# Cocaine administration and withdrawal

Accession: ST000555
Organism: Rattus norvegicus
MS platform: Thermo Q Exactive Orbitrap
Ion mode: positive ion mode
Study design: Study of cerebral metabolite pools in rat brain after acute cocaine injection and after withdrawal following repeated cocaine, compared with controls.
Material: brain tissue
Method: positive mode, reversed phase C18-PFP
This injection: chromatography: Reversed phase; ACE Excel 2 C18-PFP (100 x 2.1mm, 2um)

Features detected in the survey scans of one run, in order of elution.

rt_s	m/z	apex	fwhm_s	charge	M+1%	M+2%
339	322.2	1.0e5	2	1	24	-
339	327.3	7.6e4	3	1	36	-
339	708.3	6.6e4	3	1	51	-
339	614.4	5.4e4	7	-	-	-
339	613.6	3.8e4	9	-	-	-
339	363.2	3.3e4	8	-	-	-
339	948.4	3.1e4	2	-	-	-
339	515.3	2.8e4	8	1	40	-
339	689.4	7.3e4	8	-	-	-
339	361.3	5.5e4	2	-	-	-
339	305.3	4.7e4	3	-	-	-
339	331.3	4.1e4	9	-	-	-
339	641.0	2.8e4	4	-	-	-
340	593.6	3.4e4	4	-	-	-
340	733.7	3.5e4	9	-	-	-
340	878.8	3.3e4	6	-	-	-
340	96.2	5.9e4	5	-	-	-
340	692.2	4.9e4	19	-	-	-
340	615.3	4.8e4	7	-	-	-
340	604.4	3.2e4	9	-	-	-
340	365.3	3.2e4	5	-	-	-
341	735.1	1.1e5	3	1	68	-
341	357.2	1.0e5	2	1	32	-
341	339.3	6.7e4	3	-	-	-
341	640.3	4.1e4	6	-	-	-
341	903.8	3.8e4	9	-	-	-
341	641.4	3.6e4	11	-	-	-
341	909.6	3.5e4	6	-	-	-
341	303.3	3.3e4	3	-	-	-
341	576.1	3.2e4	4	-	-	-
341	616.7	3.1e4	5	-	-	-
341	681.2	2.8e4	6	-	-	-
341	337.3	1.2e5	3	1	25	-
341	616.2	5.5e4	3	-	-	-
341	366.4	4.8e4	3	-	-	-
341	95.6	4.5e4	10	-	-	-
341	505.1	3.9e4	7	-	-	-
341	600.4	3.4e4	5	-	-	-
341	449.6	3.3e4	9	-	-	-
341	385.2	3.1e4	6	-	-	-
341	479.0	3.0e4	7	-	-	-
341	819.8	2.8e4	2	-	-	-
341	648.7	2.8e4	3	-	-	-
342	845.9	5.3e4	3	-	-	-
342	613.9	5.2e4	3	-	-	-
342	697.6	4.1e4	4	1	64	-
342	298.2	3.9e4	3	-	-	-
342	453.3	3.4e4	8	-	-	-
342	664.3	3.0e4	9	-	-	-
342	516.2	2.9e4	4	-	-	-
342	548.3	3.6e4	2	-	-	-
342	877.6	3.0e4	11	-	-	-
342	193.1	2.9e4	14	-	-	-
343	104.3	6.8e4	7	-	-	-
343	196.9	4.8e4	6	-	-	-
343	103.2	4.3e4	22	-	-	-
343	504.6	3.2e4	13	-	-	-
343	364.4	2.9e4	4	-	-	-
343	584.0	2.8e4	4	-	-	-
343	198.2	9.5e4	14	-	-	-
343	114.2	6.2e4	22	-	-	-
343	191.2	5.7e4	22	-	-	-
343	381.4	5.6e4	5	-	-	-
343	192.3	4.3e4	15	-	-	-
343	591.0	3.3e4	3	-	-	-
343	809.7	3.2e4	3	-	-	-
343	164.3	2.9e4	8	-	-	-
343	458.0	2.9e4	4	-	-	-
343	440.2	2.8e4	5	-	-	-
344	721.2	1.1e5	3	1	49	23
344	389.3	3.5e4	5	-	-	-
344	308.3	4.2e4	4	-	-	-
344	720.6	3.3e4	4	-	-	-
345	324.2	3.0e4	1	-	-	-
345	300.2	8.9e4	3	-	-	-
345	315.1	6.0e4	3	-	-	-
345	329.5	3.3e4	4	-	-	-
346	180.2	8.0e4	18	-	-	-
347	282.8	4.6e4	16	-	-	-
347	332.1	4.4e4	4	-	-	-
347	268.4	2.8e4	6	-	-	-
347	521.6	3.2e4	12	-	-	-
347	587.6	2.8e4	3	-	-	-
347	639.2	2.7e4	4	-	-	-
348	606.4	3.8e4	9	-	-	-
348	268.8	2.8e4	12	-	-	-
348	602.3	6.1e4	4	-	-	-
348	847.5	6.0e4	21	-	-	-
348	607.6	5.9e4	5	-	-	-
348	379.2	4.8e4	5	-	-	-
348	696.6	4.5e4	6	-	-	-
348	408.0	4.3e4	2	-	-	-
348	598.4	4.2e4	4	-	-	-
348	697.6	3.3e4	9	-	-	-
348	408.7	3.2e4	4	-	-	-
348	634.4	3.1e4	5	-	-	-
348	730.1	3.1e4	8	-	-	-
348	631.8	3.1e4	3	1	56	-
348	731.3	3.0e4	6	1	65	-
348	762.4	2.9e4	7	-	-	-
349	641.9	7.4e4	5	1	56	-
349	870.4	7.0e4	18	-	-	-
349	374.3	5.9e4	4	-	-	-
349	405.7	5.2e4	3	-	-	-
349	375.0	5.2e4	3	-	-	-
349	825.6	5.2e4	6	-	-	-
349	600.7	5.0e4	5	-	-	-
349	660.2	4.4e4	5	-	-	-
349	614.2	4.2e4	6	-	-	-
349	284.4	4.0e4	4	-	-	-
349	664.2	3.8e4	4	-	-	-
349	647.5	3.0e4	7	-	-	-
349	815.7	5.7e4	3	1	73	-
349	876.5	4.0e4	7	-	-	-
349	613.5	4.0e4	7	-	-	-
349	601.5	3.6e4	4	-	-	-
349	633.5	2.8e4	9	-	-	-
350	846.5	1.1e5	16	-	-	-
350	608.4	1.1e5	27	-	-	-
350	896.4	8.1e4	7	1	58	-
350	610.3	7.9e4	14	-	-	-
350	416.8	5.8e4	3	-	-	-
350	640.0	5.2e4	5	-	-	-
350	593.5	4.3e4	7	-	-	-
350	920.5	3.8e4	10	1	91	-
350	234.1	3.4e4	23	-	-	-
350	661.3	3.4e4	5	-	-	-
350	479.4	3.1e4	5	-	-	-
350	330.1	2.9e4	5	-	-	-
350	497.2	2.7e4	5	-	-	-
350	167.1	1.2e5	22	1	19	-
350	821.5	1.1e5	19	1	39	20
350	609.4	7.8e4	13	-	-	-
350	695.6	5.4e4	11	-	-	-
350	735.5	3.8e4	5	1	66	-
350	367.5	3.3e4	4	-	-	-
350	698.5	3.2e4	5	-	-	-
350	615.7	2.9e4	4	-	-	-
350	901.7	2.8e4	6	1	81	-
350	642.2	8.8e4	8	1	48	-
350	621.3	8.1e4	2	1	41	-
350	623.3	4.7e4	2	-	-	-
350	618.4	4.4e4	3	-	-	-
350	492.2	4.2e4	4	-	-	-
350	620.4	3.7e4	4	-	-	-
350	826.7	3.5e4	7	-	-	-
350	802.7	3.4e4	3	-	-	-
350	884.9	3.4e4	3	-	-	-
350	627.5	2.9e4	7	-	-	-
350	794.4	2.9e4	4	-	-	-
350	649.5	2.8e4	5	-	-	-
351	413.4	1.0e5	3	-	-	-
351	390.4	6.2e4	2	-	-	-
351	373.0	5.5e4	4	1	39	-
351	591.3	5.2e4	6	-	-	-
351	619.5	4.2e4	5	-	-	-
351	603.4	3.6e4	5	-	-	-
351	624.3	3.1e4	4	-	-	-
351	819.7	3.1e4	2	-	-	-
351	851.7	3.0e4	6	-	-	-
351	375.5	9.9e4	4	-	-	-
351	393.4	9.1e4	3	-	-	-
351	372.1	7.0e4	3	-	-	-
351	96.0	6.8e4	2	-	-	-
351	689.4	6.3e4	4	-	-	-
351	602.6	4.5e4	3	-	-	-
351	639.6	4.3e4	2	-	-	-
351	407.5	4.2e4	5	-	-	-
351	239.3	3.3e4	17	-	-	-
351	400.4	2.9e4	5	-	-	-
351	686.3	2.9e4	3	1	70	-
351	734.5	2.8e4	7	-	-	-
352	387.5	6.8e4	4	-	-	-
352	738.0	4.2e4	4	-	-	-
352	861.7	3.1e4	2	-	-	-
352	740.8	3.0e4	3	1	67	-
352	596.7	2.8e4	4	-	-	-
353	288.5	4.7e4	4	-	-	-
353	665.6	3.0e4	3	-	-	-
354	164.4	3.2e4	3	-	-	-
355	283.3	2.9e4	9	-	-	-
355	262.9	2.8e4	10	-	-	-
355	494.3	3.5e4	7	-	-	-
355	882.4	6.5e4	6	1	39	-
355	511.2	3.3e4	5	-	-	-
355	906.7	3.0e4	5	-	-	-
356	496.6	7.8e4	3	1	37	-
356	799.9	7.5e4	4	-	-	-
356	611.5	6.9e4	4	-	-	-
356	828.7	4.1e4	3	-	-	-
356	976.9	3.7e4	6	-	-	-
356	892.0	3.4e4	3	1	72	-
356	408.2	3.4e4	4	-	-	-
356	423.3	3.1e4	2	-	-	-
356	864.8	3.0e4	4	-	-	-
356	441.4	2.9e4	3	-	-	-
356	634.4	2.8e4	6	-	-	-
356	873.2	2.8e4	4	-	-	-
356	455.1	1.1e5	4	-	-	-
356	265.0	1.1e5	4	1	13	-
356	801.9	9.4e4	4	-	-	-
356	153.2	7.3e4	3	-	-	-
356	459.2	5.5e4	4	-	-	-
356	889.0	4.8e4	3	-	-	-
356	797.4	4.3e4	3	-	-	-
356	795.3	4.2e4	4	-	-	-
356	858.4	3.5e4	1	-	-	-
356	936.4	3.4e4	3	-	-	-
356	702.6	2.9e4	2	-	-	-
356	671.7	2.7e4	3	-	-	-
357	603.8	1.2e5	3	-	-	-
357	826.7	1.2e5	4	1	77	-
357	185.1	9.8e4	6	-	-	-
357	801.5	9.3e4	4	-	-	-
357	826.0	9.0e4	4	-	-	-
357	680.8	4.9e4	3	-	-	-
357	875.3	4.9e4	4	-	-	-
357	846.0	4.5e4	4	-	-	-
357	892.5	4.4e4	4	-	-	-
357	484.6	4.3e4	4	-	-	-
357	958.1	3.7e4	2	-	-	-
357	923.5	3.5e4	4	-	-	-
357	722.9	3.0e4	4	-	-	-
357	687.4	2.8e4	3	-	-	-
357	929.8	2.8e4	2	-	-	-
357	891.1	6.8e4	3	-	-	-
357	825.1	5.4e4	3	-	-	-
357	635.2	4.1e4	2	-	-	-
357	674.4	3.5e4	2	-	-	-
358	438.6	1.2e5	4	-	-	-
358	440.4	9.4e4	4	-	-	-
358	453.2	8.8e4	2	-	-	-
358	495.0	8.5e4	3	-	-	-
358	483.7	8.0e4	4	-	-	-
358	818.6	7.3e4	4	1	43	-
358	528.1	7.3e4	5	-	-	-
358	497.1	6.6e4	3	-	-	-
358	485.1	4.2e4	5	-	-	-
358	890.2	3.9e4	4	-	-	-
358	526.9	3.9e4	8	-	-	-
358	796.2	3.8e4	2	-	-	-
358	888.0	3.3e4	4	-	-	-
358	419.4	3.1e4	5	-	-	-
358	675.5	2.9e4	2	-	-	-
358	625.4	1.0e5	2	-	-	-
358	439.9	1.0e5	3	-	-	-
358	528.7	9.5e4	4	1	55	27
358	530.3	5.0e4	4	-	-	-
358	510.0	3.8e4	8	-	-	-
358	468.1	3.0e4	10	-	-	-
358	184.4	3.0e4	6	-	-	-
358	422.1	2.9e4	6	-	-	-
358	426.2	8.1e4	4	-	-	-
358	427.3	4.0e4	3	-	-	-
358	318.8	3.7e4	6	-	-	-
358	601.0	3.2e4	2	-	-	-
358	509.2	2.8e4	2	-	-	-
359	503.2	1.1e5	3	1	41	-
359	505.3	8.3e4	4	-	-	-
359	507.3	7.0e4	3	1	42	-
359	506.3	6.1e4	2	-	-	-
359	781.6	3.4e4	3	-	-	-
359	738.3	3.5e4	6	1	48	-
359	595.4	3.4e4	5	-	-	-
359	427.8	3.4e4	4	-	-	-
359	533.4	3.1e4	6	-	-	-
360	803.9	1.1e5	2	-	-	-
360	96.1	7.7e4	4	-	-	-
360	160.4	4.4e4	3	-	-	-
360	688.2	3.9e4	2	-	-	-
360	304.0	3.8e4	8	-	-	-
360	391.1	3.0e4	3	-	-	-
360	232.1	3.0e4	24	-	-	-
360	296.1	2.9e4	8	-	-	-
360	794.3	2.9e4	3	-	-	-
360	695.5	2.8e4	4	-	-	-
360	230.2	2.8e4	6	-	-	-
360	203.0	8.2e4	6	-	-	-
360	254.4	5.2e4	1	-	-	-
360	425.6	4.7e4	3	-	-	-
360	232.9	4.4e4	5	-	-	-
360	271.0	4.3e4	8	-	-	-
360	450.3	3.6e4	11	-	-	-
360	424.7	3.5e4	7	-	-	-
360	576.2	3.4e4	4	-	-	-
360	532.1	3.2e4	8	-	-	-
360	324.7	3.2e4	5	-	-	-
360	285.0	3.1e4	12	-	-	-
360	416.2	2.8e4	11	-	-	-
360	539.3	2.8e4	5	-	-	-
360	784.4	2.8e4	3	1	63	-
361	312.2	4.1e4	9	-	-	-
361	302.0	3.7e4	7	-	-	-
361	393.0	3.4e4	3	-	-	-
361	468.9	2.8e4	3	-	-	-
361	314.4	1.2e5	4	1	34	-
361	300.6	9.5e4	2	-	-	-
361	202.0	5.4e4	49	-	-	-
361	426.5	4.9e4	2	-	-	-
361	665.8	4.7e4	2	-	-	-
361	260.1	4.5e4	4	-	-	-
361	532.5	4.0e4	3	-	-	-
361	320.8	3.9e4	5	-	-	-
361	260.9	3.8e4	4	-	-	-
361	390.9	3.7e4	4	-	-	-
361	302.9	3.7e4	4	-	-	-
361	272.3	3.5e4	2	-	-	-
361	191.1	3.4e4	10	-	-	-
361	382.8	3.4e4	5	-	-	-
361	306.7	3.4e4	3	-	-	-
361	568.3	3.3e4	5	-	-	-
361	898.6	3.2e4	7	-	-	-
361	537.5	3.1e4	11	-	-	-
361	179.1	2.8e4	4	-	-	-
361	274.8	9.6e4	4	-	-	-
361	334.8	8.9e4	4	1	29	-
361	314.8	7.1e4	4	-	-	-
361	242.9	6.5e4	3	1	27	-
361	286.9	5.5e4	4	-	-	-
361	256.1	5.2e4	6	-	-	-
361	273.2	4.6e4	4	-	-	-
361	237.1	3.9e4	5	-	-	-
361	209.9	3.9e4	3	-	-	-
361	870.5	3.7e4	16	-	-	-
361	193.0	3.7e4	6	-	-	-
361	311.7	3.6e4	2	-	-	-
361	538.2	3.5e4	9	-	-	-
361	536.5	3.5e4	4	-	-	-
361	229.0	3.4e4	5	-	-	-
361	581.6	3.2e4	4	-	-	-
361	596.3	3.2e4	4	-	-	-
361	356.3	3.2e4	5	-	-	-
361	562.3	3.0e4	2	-	-	-
361	277.0	2.9e4	5	-	-	-
361	535.1	2.8e4	4	-	-	-
361	534.5	2.8e4	4	-	-	-
362	288.0	1.0e5	5	-	-	-
362	262.8	7.6e4	3	-	-	-
362	313.8	5.5e4	8	-	-	-
362	312.9	4.2e4	9	-	-	-
362	316.8	4.2e4	5	-	-	-
362	368.7	3.9e4	5	-	-	-
362	437.9	3.8e4	4	-	-	-
362	254.1	3.7e4	4	-	-	-
362	467.1	3.6e4	3	-	-	-
362	436.1	3.6e4	4	-	-	-
362	230.8	3.5e4	2	-	-	-
362	384.9	3.4e4	4	-	-	-
362	550.4	3.3e4	4	-	-	-
362	249.0	3.2e4	4	-	-	-
362	245.0	3.1e4	7	-	-	-
362	570.3	2.9e4	6	-	-	-
362	227.0	2.9e4	5	-	-	-
362	319.9	2.8e4	6	-	-	-
362	688.4	2.8e4	6	-	-	-
362	322.8	3.8e4	8	-	-	-
362	354.5	3.5e4	5	-	-	-
362	357.0	3.3e4	5	-	-	-
362	240.6	3.0e4	2	-	-	-
363	408.9	8.8e4	3	-	-	-
363	274.1	7.1e4	6	-	-	-
363	262.1	3.6e4	6	-	-	-
363	756.5	2.9e4	6	-	-	-
363	822.5	5.0e4	10	-	-	-
364	845.9	4.2e4	3	-	-	-
364	564.8	2.8e4	5	-	-	-
364	566.3	4.3e4	4	1	56	-
364	665.5	3.6e4	9	-	-	-
364	409.5	3.3e4	3	-	-	-
365	410.2	4.7e4	3	-	-	-
365	665.0	3.3e4	4	-	-	-
365	411.0	1.2e5	4	-	-	-
365	412.9	8.6e4	3	-	-	-
365	604.3	8.4e4	12	1	44	-
365	654.2	6.4e4	4	1	48	-
365	412.0	6.0e4	6	-	-	-
365	414.9	5.4e4	4	-	-	-
365	591.3	5.0e4	13	1	60	-
365	414.0	4.8e4	4	-	-	-
365	568.7	3.4e4	3	-	-	-
365	405.1	3.3e4	4	-	-	-
365	663.9	3.0e4	6	-	-	-
365	637.3	2.9e4	10	-	-	-
365	393.2	2.8e4	7	-	-	-
366	896.4	7.7e4	15	1	68	-
366	640.3	5.4e4	4	-	-	-
366	780.6	3.9e4	6	-	-	-
366	614.1	3.7e4	9	-	-	-
366	635.8	3.0e4	4	-	-	-
366	610.3	7.1e4	16	-	-	-
366	666.3	6.7e4	17	-	-	-
366	642.2	5.4e4	13	-	-	-
366	234.0	5.4e4	19	-	-	-
366	160.3	5.3e4	6	-	-	-
366	602.4	4.9e4	16	1	62	-
366	848.5	4.3e4	12	-	-	-
366	638.3	4.1e4	5	-	-	-
366	920.7	3.9e4	3	-	-	-
366	299.3	3.7e4	2	-	-	-
366	669.1	3.6e4	16	-	-	-
